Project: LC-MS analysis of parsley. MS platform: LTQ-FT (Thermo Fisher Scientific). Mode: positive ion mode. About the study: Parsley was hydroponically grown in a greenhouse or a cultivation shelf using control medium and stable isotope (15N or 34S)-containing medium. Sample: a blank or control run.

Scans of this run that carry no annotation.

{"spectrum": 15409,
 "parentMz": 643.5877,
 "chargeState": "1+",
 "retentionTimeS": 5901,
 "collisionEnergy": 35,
 "productMz": [279.247,311.337,325.140,353.275,371.303,372.215,373.219,381.403,407.168,411.503,453.365,469.388,479.127,503.425,511.157,513.687,527.291,537.345,555.354,569.266,581.509,583.378,585.566,597.249,599.200,607.954,625.081,625.881],
 "h": [14,35,33,26,16,13,15,23,18,15,20,39,17,18,20,16,18,20,36,21,22,36,50,53,13,24,39,100]}

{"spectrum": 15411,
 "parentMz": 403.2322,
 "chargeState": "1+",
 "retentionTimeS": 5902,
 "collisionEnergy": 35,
 "productMz": [134.925,137.093,151.104,152.860,181.191,183.035,195.058,196.971,207.136,236.997,255.185,256.928,271.180,273.039,275.160,283.308,287.231,290.964,315.212,327.161,328.968,340.953,345.354,367.278,376.165,385.266,386.806,389.196],
 "h": [6,12,10,6,6,10,11,10,8,6,51,4,10,9,6,10,4,7,6,9,100,5,21,12,9,30,10,5]}

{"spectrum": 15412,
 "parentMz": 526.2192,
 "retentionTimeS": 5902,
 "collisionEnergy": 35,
 "productMz": [181.189,194.836,223.195,238.261,255.242,260.834,268.063,272.216,277.322,295.171,321.224,353.030,379.163,392.415,394.359,407.701,437.333,438.155,449.319,451.346,452.382,465.996,467.426,477.397,479.805,507.427,508.429,509.415],
 "h": [11,9,7,7,9,6,8,6,8,7,7,7,9,7,10,10,16,12,8,14,7,18,9,15,17,100,82,57]}

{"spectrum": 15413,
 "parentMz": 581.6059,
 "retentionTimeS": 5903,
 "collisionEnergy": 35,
 "productMz": [283.320,299.206,309.048,324.807,335.385,349.390,351.188,379.217,393.321,395.217,407.159,409.329,423.238,435.356,449.232,451.259,465.325,475.417,481.478,493.511,519.295,521.292,523.308,535.472,545.292,546.158,563.327,564.377],
 "h": [41,13,10,6,7,12,6,8,14,8,10,13,9,16,12,18,9,10,10,22,12,50,15,7,17,6,100,55]}

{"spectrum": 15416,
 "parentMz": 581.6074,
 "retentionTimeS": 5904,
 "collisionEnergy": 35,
 "productMz": [266.858,282.267,283.250,307.302,319.194,335.400,365.222,379.077,395.245,407.208,409.175,419.386,423.195,433.233,435.398,449.196,451.275,463.310,465.388,479.431,493.259,507.328,521.296,523.376,524.480,545.506,563.338,564.374],
 "h": [8,100,43,9,12,8,14,13,9,8,12,13,17,8,21,10,10,11,10,11,12,19,48,15,8,15,98,30]}

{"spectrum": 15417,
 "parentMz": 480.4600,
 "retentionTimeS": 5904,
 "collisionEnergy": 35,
 "productMz": [237.203,281.046,307.852,311.177,313.180,342.074,347.893,349.184,379.363,382.940,393.364,395.208,407.156,419.048,420.295,421.663,422.462,423.373,434.400,435.412,436.410,437.320,438.513,439.447,445.200,462.356,463.099,476.093],
 "h": [10,8,13,9,11,20,11,10,14,17,47,11,10,27,30,13,17,31,10,10,16,12,24,15,15,100,75,8]}

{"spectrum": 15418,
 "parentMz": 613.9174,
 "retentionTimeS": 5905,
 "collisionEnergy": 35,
 "productMz": [306.703,323.080,339.261,351.223,353.102,383.417,409.017,426.310,437.214,439.355,470.256,481.198,483.316,509.349,510.866,521.391,524.960,525.907,532.640,538.749,539.390,553.436,554.556,555.503,581.276,595.334,596.183,597.016],
 "h": [14,16,9,12,16,10,9,8,12,16,12,19,13,12,9,10,9,9,8,9,33,34,15,15,11,100,31,17]}

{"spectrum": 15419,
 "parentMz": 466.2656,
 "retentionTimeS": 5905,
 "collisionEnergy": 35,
 "productMz": [146.945,236.120,249.227,290.336,303.322,319.292,322.287,322.916,352.341,353.293,363.100,364.275,365.317,367.685,376.419,396.435,404.132,405.426,406.300,407.287,408.455,409.392,422.379,424.320,431.430,447.503,448.425,449.234],
 "h": [9,9,8,12,9,7,21,6,8,7,10,12,7,27,6,14,13,13,48,14,15,17,17,17,9,25,100,11]}

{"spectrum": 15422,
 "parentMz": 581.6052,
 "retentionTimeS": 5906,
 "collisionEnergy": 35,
 "productMz": [281.858,288.962,305.078,323.314,335.314,337.157,345.146,349.321,383.292,393.207,407.223,415.283,435.406,451.245,453.129,477.292,491.100,493.197,507.379,519.471,521.395,522.403,523.451,537.399,545.584,550.544,563.480,564.621],
 "h": [5,8,6,6,8,8,6,9,6,8,10,5,8,9,6,6,7,10,10,9,33,7,19,12,9,6,100,13]}

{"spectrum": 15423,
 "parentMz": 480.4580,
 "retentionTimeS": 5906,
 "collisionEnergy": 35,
 "productMz": [265.162,292.764,312.200,317.764,334.408,337.304,340.384,353.045,360.365,365.316,366.133,367.257,375.981,377.266,379.225,381.123,392.437,418.187,419.679,421.380,422.114,423.464,425.351,434.495,435.324,445.163,462.318,463.183],
 "h": [29,15,11,11,10,15,11,11,12,20,41,18,10,15,43,50,18,37,18,14,17,31,11,17,45,43,100,73]}

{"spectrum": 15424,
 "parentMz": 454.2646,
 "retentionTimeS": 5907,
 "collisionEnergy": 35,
 "productMz": [191.106,202.223,204.987,223.183,240.090,243.297,282.163,294.835,306.243,310.154,312.015,327.670,335.417,338.287,341.300,354.383,364.247,365.445,366.238,391.363,392.224,394.275,395.395,396.247,418.907,423.506,436.316,437.286],
 "h": [11,32,19,40,11,22,19,23,19,16,36,20,13,19,25,23,49,12,56,20,25,14,30,90,32,76,100,35]}

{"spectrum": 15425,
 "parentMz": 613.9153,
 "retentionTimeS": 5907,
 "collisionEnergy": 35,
 "productMz": [195.072,226.184,237.141,239.271,279.195,281.169,311.187,339.176,351.262,355.193,367.327,373.375,393.291,406.483,409.003,414.150,421.082,425.089,435.441,480.375,481.299,483.394,523.180,539.317,567.490,578.049,595.450,596.350],
 "h": [14,14,14,17,15,14,26,15,23,16,22,16,25,20,28,17,14,31,29,15,36,14,15,32,22,37,100,44]}

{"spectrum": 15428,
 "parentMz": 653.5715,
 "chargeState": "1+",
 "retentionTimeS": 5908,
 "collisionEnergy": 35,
 "productMz": [201.057,215.184,219.161,323.328,345.344,351.163,355.269,369.257,373.191,383.205,401.128,406.854,437.461,461.114,519.193,523.354,565.326,579.290,581.136,593.488,595.253,599.647,606.955,607.753,617.516,634.931,635.637,636.386],
 "h": [12,8,8,7,10,9,13,15,8,76,31,8,12,12,7,11,12,9,8,32,12,9,13,10,14,23,100,9]}

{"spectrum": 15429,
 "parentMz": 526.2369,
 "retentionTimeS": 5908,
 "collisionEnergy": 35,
 "productMz": [207.054,293.336,294.304,297.084,310.152,326.255,344.385,349.321,350.232,360.101,377.263,393.149,394.216,395.377,406.292,407.384,408.403,441.098,442.775,463.259,465.484,466.334,467.920,482.251,494.196,495.320,508.078,509.308],
 "h": [7,11,9,16,8,11,8,10,7,10,19,13,10,11,8,18,10,8,9,8,27,10,13,8,17,22,100,50]}

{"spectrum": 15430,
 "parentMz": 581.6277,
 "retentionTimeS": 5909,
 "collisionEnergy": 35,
 "productMz": [251.067,263.055,282.249,283.195,309.324,324.926,337.354,351.217,365.387,377.377,393.256,409.308,421.325,435.276,463.172,477.554,479.412,493.252,507.390,519.550,521.380,523.209,535.313,536.361,545.304,546.043,563.414,564.552],
 "h": [8,9,99,46,11,8,8,9,8,9,15,9,13,16,8,10,21,15,34,11,45,14,22,7,12,9,100,52]}

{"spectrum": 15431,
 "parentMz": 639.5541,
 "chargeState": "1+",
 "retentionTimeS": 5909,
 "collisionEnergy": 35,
 "productMz": [249.068,255.228,277.111,284.308,311.221,325.139,351.286,363.310,367.041,371.327,387.122,389.214,391.370,406.765,437.237,491.330,509.233,521.467,533.324,563.240,565.456,578.110,579.388,581.273,603.519,611.565,621.319,622.504],
 "h": [8,11,5,16,21,5,9,7,9,8,28,58,6,21,7,10,9,6,5,5,6,9,15,9,11,13,100,13]}

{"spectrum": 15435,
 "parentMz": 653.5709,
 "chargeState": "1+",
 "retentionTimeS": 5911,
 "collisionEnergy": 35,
 "productMz": [201.055,215.148,218.886,233.268,299.168,323.282,333.144,341.170,347.105,355.271,363.151,383.210,401.264,407.201,409.173,471.490,479.419,565.482,575.623,579.571,585.922,592.789,593.478,607.297,617.288,635.363,636.233,636.871],
 "h": [18,8,10,14,8,16,9,7,7,9,8,73,19,15,9,7,10,12,11,9,7,7,19,7,15,100,19,8]}

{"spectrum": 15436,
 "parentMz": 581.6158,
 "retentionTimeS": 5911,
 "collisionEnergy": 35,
 "productMz": [299.359,329.302,337.247,351.202,352.362,361.367,365.400,367.315,381.455,393.123,407.415,423.191,433.209,436.096,438.246,451.470,479.482,493.265,507.305,519.411,521.324,523.273,532.482,534.988,545.460,549.918,563.384,564.363],
 "h": [6,6,14,16,9,9,8,10,8,7,7,10,8,6,7,10,6,20,13,6,41,19,6,9,22,6,100,26]}

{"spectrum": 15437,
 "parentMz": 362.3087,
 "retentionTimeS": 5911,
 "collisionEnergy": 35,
 "productMz": [108.986,123.025,127.167,179.066,195.130,222.082,255.225,260.200,268.027,274.713,285.185,286.287,287.078,298.680,300.107,301.294,316.301,318.047,321.944,326.803,334.135,344.276,345.179,347.256,352.732],
 "h": [15,7,10,10,9,7,8,6,6,5,23,5,9,11,13,10,9,20,6,38,6,100,35,8,20]}

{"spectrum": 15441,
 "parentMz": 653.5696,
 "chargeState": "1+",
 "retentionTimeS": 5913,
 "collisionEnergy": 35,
 "productMz": [215.041,219.243,233.282,263.052,327.059,333.203,355.246,365.255,373.155,381.149,383.456,389.258,401.149,403.235,409.341,435.325,443.667,453.531,479.200,495.416,503.420,565.290,579.369,593.442,617.750,621.136,635.476,636.457],
 "h": [12,11,12,12,12,16,10,10,13,11,55,8,21,15,22,9,12,9,9,15,9,16,18,29,8,10,100,12]}

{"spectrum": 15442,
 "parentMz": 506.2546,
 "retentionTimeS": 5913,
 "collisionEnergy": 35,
 "productMz": [157.076,163.116,256.837,267.284,277.291,292.004,294.000,346.356,360.401,365.277,390.946,392.245,405.258,408.726,429.070,430.409,432.125,442.482,445.393,446.295,447.455,448.382,460.337,469.121,471.011,476.544,487.546,488.516],
 "h": [11,12,10,12,13,8,8,10,9,13,9,8,9,14,8,8,19,11,24,33,90,36,50,15,10,9,49,100]}

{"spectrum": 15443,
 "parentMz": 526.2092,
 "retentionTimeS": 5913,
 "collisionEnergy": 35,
 "productMz": [195.100,264.242,267.812,279.251,309.109,319.055,334.865,351.242,352.397,366.137,423.440,452.505,454.388,463.791,464.481,465.751,466.444,468.037,477.373,481.386,482.128,485.354,494.320,495.333,498.773,507.437,508.455,509.513],
 "h": [15,12,16,41,17,12,19,37,15,36,11,18,30,21,16,14,50,34,13,18,11,14,17,17,20,100,95,44]}

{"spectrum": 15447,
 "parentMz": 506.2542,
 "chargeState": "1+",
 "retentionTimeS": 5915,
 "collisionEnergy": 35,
 "productMz": [244.009,306.237,307.939,345.304,362.255,364.287,367.254,372.423,375.358,393.986,417.350,419.339,425.286,431.415,432.046,441.439,443.416,446.187,447.386,448.469,450.526,452.401,462.394,470.222,475.504,478.373,487.583,488.437],
 "h": [5,5,6,16,5,5,7,5,7,12,9,5,7,8,6,5,10,20,100,35,7,7,16,8,10,13,38,33]}

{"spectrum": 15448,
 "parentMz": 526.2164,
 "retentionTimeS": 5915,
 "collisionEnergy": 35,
 "productMz": [203.073,233.153,235.252,267.258,277.109,285.227,288.270,293.287,298.130,308.190,310.203,324.289,353.342,393.435,406.162,416.271,430.455,437.262,445.330,454.448,466.010,466.855,489.927,495.531,497.580,507.583,508.519,509.238],
 "h": [37,15,53,14,27,19,18,19,15,19,41,20,32,31,22,15,17,20,15,18,37,15,17,23,17,100,70,85]}

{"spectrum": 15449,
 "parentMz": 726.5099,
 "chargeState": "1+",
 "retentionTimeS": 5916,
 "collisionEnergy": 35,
 "productMz": [449.413,452.139,484.590,508.198,509.444,540.427,546.312,566.333,573.078,597.600,635.204,636.432,652.030,659.325,663.534,666.473,667.844,673.337,680.339,681.349,682.600,689.458,691.510,695.338,702.189,707.487,708.532,709.334],
 "h": [12,7,8,14,9,10,14,7,9,100,12,14,7,19,14,14,8,16,12,27,7,7,18,22,7,17,41,67]}

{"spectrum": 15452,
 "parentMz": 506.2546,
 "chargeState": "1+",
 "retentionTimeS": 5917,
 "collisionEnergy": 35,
 "productMz": [237.098,238.144,264.200,284.247,284.860,335.348,336.366,375.954,392.456,406.305,417.415,418.287,431.407,442.542,443.416,445.485,446.282,447.336,448.411,450.010,460.363,462.243,469.282,470.494,475.697,478.105,488.452,489.367],
 "h": [7,8,11,5,5,11,9,8,7,14,15,13,6,14,9,19,9,100,59,15,16,5,7,15,18,5,62,23]}

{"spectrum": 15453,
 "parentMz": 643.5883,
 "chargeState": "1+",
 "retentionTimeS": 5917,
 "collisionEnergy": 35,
 "productMz": [237.130,341.953,385.440,388.359,398.218,403.284,405.484,408.082,416.373,424.755,459.271,495.102,512.157,514.324,557.395,558.502,569.106,580.358,584.471,585.296,587.658,591.272,593.289,596.427,609.472,617.313,626.590,627.477],
 "h": [10,10,8,7,8,7,7,9,8,9,13,13,10,8,8,7,8,7,11,9,8,16,8,12,19,8,100,53]}

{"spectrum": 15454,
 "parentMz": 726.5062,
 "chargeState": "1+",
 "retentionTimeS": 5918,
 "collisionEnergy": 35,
 "productMz": [317.113,324.175,328.403,347.062,387.235,444.204,445.253,478.162,495.769,519.563,538.249,539.009,549.801,591.825,597.447,613.315,617.868,638.445,649.109,657.234,666.320,669.381,673.076,690.551,691.336,707.567,708.809,709.511],
 "h": [10,10,9,9,9,13,11,10,9,12,11,10,10,13,100,11,8,14,15,10,21,9,17,21,23,27,34,30]}

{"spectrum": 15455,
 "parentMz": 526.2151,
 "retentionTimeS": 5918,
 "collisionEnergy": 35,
 "productMz": [182.952,295.298,311.975,321.277,324.984,327.185,335.230,337.254,352.271,352.988,382.471,383.716,385.339,393.251,396.335,410.439,422.418,438.438,448.401,462.251,466.341,468.332,476.903,478.028,481.299,507.510,508.409,509.293],
 "h": [11,28,10,15,18,26,19,19,9,26,11,22,22,32,19,14,22,18,20,32,42,15,20,13,51,60,100,55]}

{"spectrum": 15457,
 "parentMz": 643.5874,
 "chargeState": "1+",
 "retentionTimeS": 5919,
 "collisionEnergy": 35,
 "productMz": [220.987,256.853,283.013,307.367,336.940,353.092,355.342,445.361,459.369,484.883,503.145,505.498,514.310,526.552,556.019,566.131,572.904,583.489,585.556,586.539,595.220,602.009,608.214,608.968,612.614,615.640,626.546,627.321],
 "h": [25,10,10,14,13,15,10,16,12,12,10,15,18,12,20,10,11,16,18,20,10,11,27,18,20,11,100,87]}

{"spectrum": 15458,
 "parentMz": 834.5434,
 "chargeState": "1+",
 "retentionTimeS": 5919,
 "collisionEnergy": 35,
 "productMz": [243.157,281.298,313.261,317.357,330.693,335.320,465.250,539.367,561.364,573.407,574.393,591.309,608.433,665.561,704.240,745.599,763.380,774.292,781.395,788.598,792.372,799.412,816.793,817.442],
 "h": [4,7,58,8,5,41,15,40,26,100,4,65,5,5,5,21,10,12,13,8,5,39,8,88]}

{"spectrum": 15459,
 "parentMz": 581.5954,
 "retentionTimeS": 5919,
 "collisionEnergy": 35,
 "productMz": [282.319,293.246,309.202,311.219,335.271,349.187,351.190,375.240,391.336,393.396,407.391,421.216,423.337,435.279,451.355,477.379,479.455,507.344,518.744,521.481,523.460,535.482,537.319,545.529,546.962,562.770,563.489,564.637],
 "h": [64,7,11,8,9,11,9,13,8,16,13,13,7,12,18,7,11,8,8,35,7,7,11,9,7,20,100,44]}

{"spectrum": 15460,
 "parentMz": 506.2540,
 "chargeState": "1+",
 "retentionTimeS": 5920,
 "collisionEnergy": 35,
 "productMz": [195.233,267.294,279.267,303.330,321.164,335.218,347.272,349.288,351.296,361.258,365.044,369.252,379.193,389.450,405.200,407.298,419.275,432.237,433.198,445.344,447.337,448.348,449.314,463.345,466.174,477.506,489.179,490.225],
 "h": [8,5,8,5,7,21,6,19,5,14,5,6,8,13,11,10,22,14,11,19,75,5,57,14,6,6,100,11]}

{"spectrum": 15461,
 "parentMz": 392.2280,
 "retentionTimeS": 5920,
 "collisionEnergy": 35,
 "productMz": [134.040,137.950,138.842,168.178,218.954,226.013,232.219,237.853,251.039,261.070,265.160,274.227,285.219,290.061,296.258,306.264,308.985,315.185,316.216,330.922,333.271,346.365,355.987,362.344,374.244,375.296],
 "h": [5,6,7,9,6,11,6,5,8,7,7,5,5,8,8,6,7,10,6,11,8,5,16,9,100,34]}

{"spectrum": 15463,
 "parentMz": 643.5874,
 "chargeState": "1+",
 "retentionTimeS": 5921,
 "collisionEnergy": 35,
 "productMz": [211.134,298.795,301.038,309.227,312.290,323.231,340.969,351.338,371.864,383.199,397.417,403.191,420.034,421.303,456.246,459.275,493.432,538.605,556.560,577.347,581.411,583.298,591.121,608.422,609.083,609.702,626.652,627.434],
 "h": [8,7,9,7,11,8,9,10,23,15,10,9,9,8,9,12,8,7,20,8,11,12,12,16,31,10,47,100]}

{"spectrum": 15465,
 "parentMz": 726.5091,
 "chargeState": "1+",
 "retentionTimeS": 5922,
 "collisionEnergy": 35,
 "productMz": [327.268,332.156,334.368,337.331,351.321,355.290,406.174,431.292,538.231,542.316,578.581,591.357,592.859,597.445,638.860,646.346,653.450,663.164,680.319,681.337,683.671,690.471,691.457,695.427,696.392,707.576,708.545,709.257],
 "h": [10,17,11,11,17,10,10,10,10,15,13,10,13,100,16,9,13,9,10,23,22,12,10,10,11,19,100,79]}

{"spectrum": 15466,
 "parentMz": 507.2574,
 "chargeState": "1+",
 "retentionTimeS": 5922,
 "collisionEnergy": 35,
 "productMz": [221.173,223.175,254.909,265.297,279.141,296.323,305.144,309.058,321.352,335.399,349.138,381.030,391.364,402.161,405.452,419.318,433.247,445.509,446.380,447.492,449.305,461.412,470.431,477.296,488.401,489.385,490.290],
 "h": [7,7,12,8,7,7,7,5,6,9,7,4,11,5,9,21,22,12,4,17,49,10,5,4,26,100,9]}

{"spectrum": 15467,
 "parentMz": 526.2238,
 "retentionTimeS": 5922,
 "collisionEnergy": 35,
 "productMz": [179.213,291.196,292.993,293.805,327.138,335.169,347.103,348.107,367.276,395.417,411.735,415.315,423.193,424.399,438.331,438.948,444.453,451.168,465.284,466.218,477.551,484.456,490.485,491.185,498.683,507.329,508.423,509.271],
 "h": [14,7,12,13,11,18,20,14,8,18,8,7,7,7,33,10,11,16,29,16,12,12,10,9,7,18,100,67]}

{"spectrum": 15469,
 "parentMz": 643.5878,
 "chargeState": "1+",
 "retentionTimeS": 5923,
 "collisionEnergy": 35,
 "productMz": [283.117,319.351,321.089,355.214,371.249,372.346,395.264,429.468,431.084,455.317,467.569,471.227,483.312,497.121,499.242,503.118,541.445,583.518,585.599,589.933,597.385,599.117,602.267,607.027,607.815,608.627,625.356,626.276],
 "h": [8,11,6,6,7,7,11,6,7,22,7,13,10,10,10,10,8,17,18,6,7,8,6,7,20,8,100,7]}

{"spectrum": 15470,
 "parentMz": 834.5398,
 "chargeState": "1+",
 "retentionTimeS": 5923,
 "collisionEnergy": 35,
 "productMz": [261.161,313.309,335.357,341.287,465.252,499.206,539.355,560.799,561.416,573.533,587.268,590.718,591.425,681.541,718.716,719.586,745.265,749.501,763.422,774.082,781.524,788.691,799.446,816.514,817.267],
 "h": [6,41,44,4,5,6,44,4,17,75,7,8,62,5,5,5,8,4,4,4,17,6,48,11,100]}

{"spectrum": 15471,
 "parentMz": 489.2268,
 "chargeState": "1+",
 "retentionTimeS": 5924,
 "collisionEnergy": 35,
 "productMz": [157.132,173.076,203.173,207.059,209.092,229.096,231.176,247.132,251.105,255.068,263.085,265.161,267.260,293.030,329.281,340.999,342.917,369.123,383.281,396.754,401.334,427.346,429.351,431.423,443.219,445.416,455.326,471.409],
 "h": [9,14,13,21,12,28,7,31,9,8,15,25,8,74,23,7,14,40,100,6,16,34,26,26,19,20,9,79]}

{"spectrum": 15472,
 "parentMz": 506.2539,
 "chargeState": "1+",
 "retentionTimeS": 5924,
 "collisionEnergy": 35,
 "productMz": [277.282,279.313,281.263,293.255,295.299,326.873,349.231,351.257,357.803,363.368,377.196,383.071,391.321,393.274,405.377,407.285,419.305,445.364,447.256,449.272,461.288,462.342,463.731,465.305,471.507,488.816,489.561,490.275],
 "h": [8,18,9,20,9,10,17,17,8,9,15,7,15,22,30,16,12,36,50,67,18,10,17,9,8,34,100,9]}

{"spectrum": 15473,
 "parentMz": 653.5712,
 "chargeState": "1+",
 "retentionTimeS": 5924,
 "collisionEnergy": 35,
 "productMz": [201.116,218.937,277.206,313.198,324.269,327.333,340.956,351.284,352.317,355.397,360.303,366.252,373.158,381.386,384.396,392.480,401.155,435.378,466.242,549.106,577.288,580.347,583.399,608.382,618.911,626.587,636.346,637.489],
 "h": [23,17,15,14,11,13,13,11,17,19,18,11,19,12,43,12,41,14,11,11,12,18,12,11,43,13,100,54]}

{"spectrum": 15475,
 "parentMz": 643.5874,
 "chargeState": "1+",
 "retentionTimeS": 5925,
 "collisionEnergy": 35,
 "productMz": [237.129,283.193,325.234,341.368,354.166,365.157,381.112,383.050,455.287,456.198,457.367,470.882,483.377,484.521,485.579,517.566,555.549,569.457,571.397,583.158,585.567,597.305,600.666,601.441,608.247,611.377,625.525,626.428],
 "h": [16,20,19,18,16,24,18,48,24,31,18,19,17,26,29,20,30,19,16,47,34,22,31,24,37,22,100,38]}

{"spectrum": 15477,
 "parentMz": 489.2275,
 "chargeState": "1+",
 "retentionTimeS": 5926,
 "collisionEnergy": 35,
 "productMz": [184.970,191.064,197.181,203.146,207.209,209.024,229.050,247.132,255.041,263.046,265.266,279.017,283.052,293.035,297.288,303.028,313.144,317.337,329.155,369.137,383.214,401.201,429.373,436.309,445.455,461.381,470.772,471.376],
 "h": [21,19,7,15,20,21,27,35,11,17,11,8,13,84,7,12,7,8,8,52,100,7,11,10,11,9,16,63]}

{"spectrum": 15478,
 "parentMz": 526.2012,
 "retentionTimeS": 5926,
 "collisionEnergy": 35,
 "productMz": [267.272,291.155,307.206,311.281,312.207,323.249,324.316,349.118,353.302,379.331,407.381,424.411,432.500,437.343,448.490,451.200,461.339,463.175,465.371,466.196,470.818,477.199,480.184,489.388,495.335,507.579,508.357,509.335],
 "h": [13,11,13,16,14,13,14,16,15,16,14,16,13,11,20,14,12,23,19,27,15,16,13,15,16,100,67,98]}

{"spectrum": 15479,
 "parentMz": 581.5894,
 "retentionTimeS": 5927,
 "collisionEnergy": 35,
 "productMz": [195.063,237.242,279.033,282.273,321.225,324.343,335.372,339.160,377.373,379.254,393.381,407.026,409.378,435.493,451.300,461.266,463.341,477.125,481.354,493.429,507.022,521.426,523.379,537.411,545.420,562.567,563.386,564.407],
 "h": [9,8,7,73,7,10,13,13,8,8,12,12,18,19,10,8,10,8,11,17,22,36,15,14,11,18,100,34]}

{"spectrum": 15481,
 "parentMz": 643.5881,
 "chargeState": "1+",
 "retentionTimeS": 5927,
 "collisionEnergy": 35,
 "productMz": [239.128,279.164,325.319,341.295,395.221,399.247,437.438,441.191,455.047,456.188,482.768,483.503,511.483,513.792,555.676,567.471,569.253,576.318,583.285,585.536,589.855,597.461,599.542,608.405,613.375,624.706,625.594,626.483],
 "h": [20,28,20,17,15,17,23,24,15,23,16,25,17,20,12,14,16,12,14,13,15,27,22,16,18,19,100,15]}

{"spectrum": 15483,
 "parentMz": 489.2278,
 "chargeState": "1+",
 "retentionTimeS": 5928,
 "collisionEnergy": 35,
 "productMz": [193.095,197.076,203.009,207.143,209.079,228.826,231.196,232.788,247.007,255.177,265.226,283.002,293.257,297.243,307.122,329.218,363.414,369.231,383.225,389.313,401.294,411.359,415.359,427.377,429.340,431.345,443.354,471.456],
 "h": [14,17,12,16,53,27,11,16,37,11,29,13,98,15,12,13,19,52,100,27,34,9,11,16,18,22,46,69]}

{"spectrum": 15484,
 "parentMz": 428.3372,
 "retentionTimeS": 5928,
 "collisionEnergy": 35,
 "productMz": [184.099,186.053,191.097,197.027,226.149,246.246,267.979,280.320,296.157,299.329,301.266,302.268,309.338,310.165,312.160,315.383,316.977,339.980,351.146,367.940,379.393,382.037,397.243,399.073,400.316,410.234,411.330,413.238],
 "h": [7,6,7,10,8,6,7,8,8,9,6,11,19,7,11,13,12,10,7,15,7,7,6,18,8,100,17,7]}

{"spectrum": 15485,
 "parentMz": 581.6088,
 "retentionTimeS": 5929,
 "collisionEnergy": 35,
 "productMz": [251.260,282.349,283.350,307.193,323.189,327.109,349.347,351.169,387.294,393.250,395.334,407.086,409.334,421.343,423.293,449.136,451.178,461.306,475.091,479.191,493.292,507.361,520.672,521.306,523.335,546.294,563.302,564.338],
 "h": [7,64,28,8,9,11,7,9,7,10,8,8,10,7,12,9,12,7,10,11,15,11,8,36,18,10,100,23]}
